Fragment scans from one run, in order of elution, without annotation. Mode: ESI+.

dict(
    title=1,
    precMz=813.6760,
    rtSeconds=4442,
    mass=np.array([184.0370,795.6707]),
    int=np.array([100,31])
)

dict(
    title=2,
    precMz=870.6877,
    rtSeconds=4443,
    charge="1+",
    mass=np.array([184.0119,523.5520,524.4377,549.5873,551.6294,573.5988,575.5756,597.4727,599.4927,614.7003,625.6213,835.8472,852.8138,853.8131]),
    int=np.array([100,16,5,17,15,13,10,20,8,9,11,5,9,69])
)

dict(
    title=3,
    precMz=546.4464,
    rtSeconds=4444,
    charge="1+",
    mass=np.array([156.0661,210.2242,246.1372,268.2280,331.1678,387.4731,391.4070,440.6897,446.4871,447.3633,448.1229,486.5002,487.4077,488.4749,505.3197,510.5969,528.4969,529.4913,530.4193]),
    int=np.array([13,4,5,4,5,4,5,6,4,100,4,11,5,15,4,6,61,76,5])
)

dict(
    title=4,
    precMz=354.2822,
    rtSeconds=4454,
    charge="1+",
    mass=np.array([103.0620,175.0306,266.9500,336.3283,337.1958]),
    int=np.array([100,68,5,7,30])
)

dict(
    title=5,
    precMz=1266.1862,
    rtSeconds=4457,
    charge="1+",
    mass=np.array([328.2614,415.5004,456.5192,616.6994,751.6193,765.6836,820.9662,892.8971,961.9489,963.0250,988.1132,1015.3674,1167.0704,1192.2682,1205.3881,1248.3937,1249.1876]),
    int=np.array([4,6,4,7,4,6,5,6,4,5,4,6,6,5,5,47,100])
)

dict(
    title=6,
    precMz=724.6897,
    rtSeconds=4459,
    mass=np.array([361.1973,364.2140,706.5322]),
    int=np.array([30,100,20])
)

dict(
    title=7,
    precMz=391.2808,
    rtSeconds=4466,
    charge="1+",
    mass=np.array([71.0905,113.0764,148.9810,166.9745,261.0060,279.0678,373.2982]),
    int=np.array([12,41,100,20,23,100,15])
)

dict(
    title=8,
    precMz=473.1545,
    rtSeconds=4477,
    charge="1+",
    mass=np.array([103.0745,116.9673,195.0346,237.0810,361.1537,417.2169]),
    int=np.array([4,35,100,22,12,6])
)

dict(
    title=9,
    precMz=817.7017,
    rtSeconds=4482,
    mass=np.array([184.0154,185.0116,186.0389,799.6722,800.6256]),
    int=np.array([100,12,5,26,10])
)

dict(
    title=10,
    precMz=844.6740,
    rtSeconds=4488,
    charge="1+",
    mass=np.array([184.0238,185.0060,524.5717,548.5252,600.4718,827.7286,828.8212]),
    int=np.array([100,13,5,5,11,17,23])
)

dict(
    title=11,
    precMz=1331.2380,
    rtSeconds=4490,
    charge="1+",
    mass=np.array([271.2238,353.2971,477.6658,482.1821,483.3993,552.5225,579.5098,585.3724,614.6953,621.1855,726.5885,747.8844,750.8119,954.9460,1091.1897,1147.1965,1165.1139,1258.0898,1272.3994,1276.3724,1314.7214,1315.3835]),
    int=np.array([5,6,5,6,7,5,8,6,7,6,6,7,8,12,6,8,9,6,7,5,48,100])
)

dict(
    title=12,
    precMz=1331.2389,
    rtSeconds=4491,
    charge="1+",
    mass=np.array([557.6069,613.6575,665.6827,738.0890,767.7867,789.9000,823.8818,885.9084,954.0402,1040.1982,1056.3264,1076.1970,1190.1476,1232.2587,1295.6278,1312.6724,1314.1964,1315.2886]),
    int=np.array([5,4,6,4,7,4,6,6,8,5,4,5,4,5,5,7,100,8])
)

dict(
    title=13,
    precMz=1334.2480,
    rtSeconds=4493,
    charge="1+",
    mass=np.array([586.6028,680.8142,712.7327,762.7329,810.1969,818.9558,820.9108,850.8196,887.7932,896.9758,956.6700,962.8820,1045.1558,1081.6621,1092.0250,1161.2670,1276.4191,1298.4645,1315.2874,1316.4156,1317.2385,1317.9214]),
    int=np.array([6,10,7,6,7,10,6,7,15,7,6,6,8,8,6,7,13,6,7,52,100,11])
)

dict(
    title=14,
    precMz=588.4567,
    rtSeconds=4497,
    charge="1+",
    mass=np.array([142.0618,302.3775,308.2775,429.4413,446.4177,447.2916,458.3074,495.0670,501.6059,512.5226,515.5444,517.3900,528.4083,530.5526,531.4978,542.5075,544.2401,553.4116,570.4982,571.4133,572.9211,580.7867]),
    int=np.array([54,7,7,7,6,6,8,11,8,7,6,8,13,13,11,9,9,15,100,43,7,10])
)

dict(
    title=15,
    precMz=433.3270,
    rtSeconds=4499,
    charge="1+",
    mass=np.array([85.1030,99.0473,127.1000,141.0418,148.9808,208.9021,210.9383,239.2414,273.9599,275.0682,288.3517,289.0983,290.0702,293.1363,307.1489,318.9128,320.8982,321.8918,322.8948,373.2371,415.3316,416.2632]),
    int=np.array([37,16,56,71,16,5,9,8,6,100,9,91,5,24,26,8,60,5,41,5,43,18])
)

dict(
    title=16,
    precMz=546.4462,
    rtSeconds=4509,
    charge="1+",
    mass=np.array([156.1854,379.4449,446.4975,447.3646,469.6758,470.4582,481.7048,486.4850,488.3941,510.6703,511.4307,527.6125,528.4641,529.4271]),
    int=np.array([7,4,6,100,5,4,4,8,9,6,11,5,45,49])
)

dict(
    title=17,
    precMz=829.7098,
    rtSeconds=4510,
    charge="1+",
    mass=np.array([183.9908,184.8240,770.5792,811.7574]),
    int=np.array([100,4,5,39])
)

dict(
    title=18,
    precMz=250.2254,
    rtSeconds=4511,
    mass=np.array([138.0643,140.1857,152.1882,153.0817,178.1270,179.1416,190.0806,192.2068,193.1085,208.1405,232.1093,233.1459]),
    int=np.array([100,19,6,33,61,39,39,7,53,4,23,15])
)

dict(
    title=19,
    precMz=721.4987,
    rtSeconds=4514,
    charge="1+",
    mass=np.array([184.0745,185.0927,295.1263,371.2599,465.2367,479.4454,483.5543,511.5050,551.5319,580.7104,589.6548,597.5026,647.6448,650.6702,661.6416,662.5033,663.5546,664.5332,685.6830,686.5673,703.5862,704.6086]),
    int=np.array([100,20,5,5,7,7,11,9,6,9,6,9,8,6,35,9,15,6,6,10,68,17])
)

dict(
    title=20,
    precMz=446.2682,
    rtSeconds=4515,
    mass=np.array([342.0685,386.3453,404.3218,428.2455,429.2535,430.0928,431.0373]),
    int=np.array([4,9,5,27,29,100,5])
)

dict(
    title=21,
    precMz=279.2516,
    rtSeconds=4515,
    mass=np.array([98.0959,110.0957,113.1067,124.1113,138.1268,139.1220,141.1378,149.0222,150.1266,153.1375,164.1422,165.1374,167.1530,178.1577,179.1529,190.1572,196.1788,207.1840,221.1991,222.1951,236.2104,262.2266]),
    int=np.array([15,9,5,83,41,30,5,11,36,25,100,9,9,9,16,5,5,44,6,49,63,17])
)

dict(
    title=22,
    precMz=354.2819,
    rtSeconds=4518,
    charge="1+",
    mass=np.array([103.0692,175.0629,336.3386,337.2335]),
    int=np.array([100,70,8,33])
)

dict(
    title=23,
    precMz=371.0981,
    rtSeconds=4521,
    mass=np.array([116.9672,195.0345,268.9479,285.0077,310.9945,329.0045,353.0412,355.0675]),
    int=np.array([15,100,7,16,8,9,4,16])
)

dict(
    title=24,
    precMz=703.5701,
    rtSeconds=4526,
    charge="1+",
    mass=np.array([183.9701,364.1924,365.2170,685.5829,686.4603]),
    int=np.array([100,11,12,38,7])
)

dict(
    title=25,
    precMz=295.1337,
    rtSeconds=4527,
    mass=np.array([123.1652,139.1549,140.0460,181.1541,206.9633,209.0497,211.1996,221.1544,222.1241,223.2064,225.0694,235.1382,236.2023,237.1142,238.1435,249.1269,251.1903,252.1719,253.0086,259.2474,277.1366,278.0732]),
    int=np.array([7,9,8,9,93,11,7,10,15,21,12,23,18,47,42,8,10,13,9,10,100,30])
)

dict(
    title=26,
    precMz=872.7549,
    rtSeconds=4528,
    mass=np.array([183.9967,210.1694,551.4854,573.4714,575.4912,577.5530,599.6074,601.7256,627.6476,837.8224,854.8743,855.7828]),
    int=np.array([16,7,42,13,49,10,64,8,6,7,5,100])
)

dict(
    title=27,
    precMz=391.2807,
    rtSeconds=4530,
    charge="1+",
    mass=np.array([71.0866,113.1009,148.9883,166.9819,261.0213,279.0972,373.3589]),
    int=np.array([11,33,100,21,21,97,16])
)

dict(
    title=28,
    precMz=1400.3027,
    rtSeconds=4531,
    mass=np.array([381.3524,503.4904,532.4540,545.5029,668.8327,696.5780,818.7811,820.4996,881.0198,973.2115,1013.0266,1055.7694,1147.7889,1173.0542,1205.4581,1227.1533,1259.5244,1341.4056,1351.4719,1370.7023,1382.7207,1383.3881]),
    int=np.array([6,6,5,6,5,5,5,5,7,7,6,7,14,5,5,5,8,5,6,6,16,100])
)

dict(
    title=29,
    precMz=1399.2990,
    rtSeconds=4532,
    mass=np.array([373.2714,395.3841,409.3504,419.3480,497.5937,543.5685,679.6302,695.7688,749.8513,817.8843,929.9301,1028.0342,1053.3638,1061.8162,1089.9807,1096.2897,1147.2146,1339.2007,1347.3424,1380.9133,1382.2440,1383.3094]),
    int=np.array([7,10,6,7,5,13,8,6,10,12,6,7,6,9,11,6,10,8,10,7,100,7])
)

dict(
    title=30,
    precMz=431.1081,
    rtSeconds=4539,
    mass=np.array([167.0502,208.9514,211.0627,237.0028,307.1304,318.9634,320.0006,320.8973,321.9541,341.0645,341.9744,343.0056,343.9958,371.1143,373.3169,374.3146,412.2878,413.2992,414.3193]),
    int=np.array([7,11,7,92,6,54,4,100,9,7,4,37,6,11,8,4,11,34,6])
)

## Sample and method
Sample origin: Mus musculus
Material: lung
Method: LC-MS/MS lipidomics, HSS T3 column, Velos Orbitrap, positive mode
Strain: C57BL/6J
Study: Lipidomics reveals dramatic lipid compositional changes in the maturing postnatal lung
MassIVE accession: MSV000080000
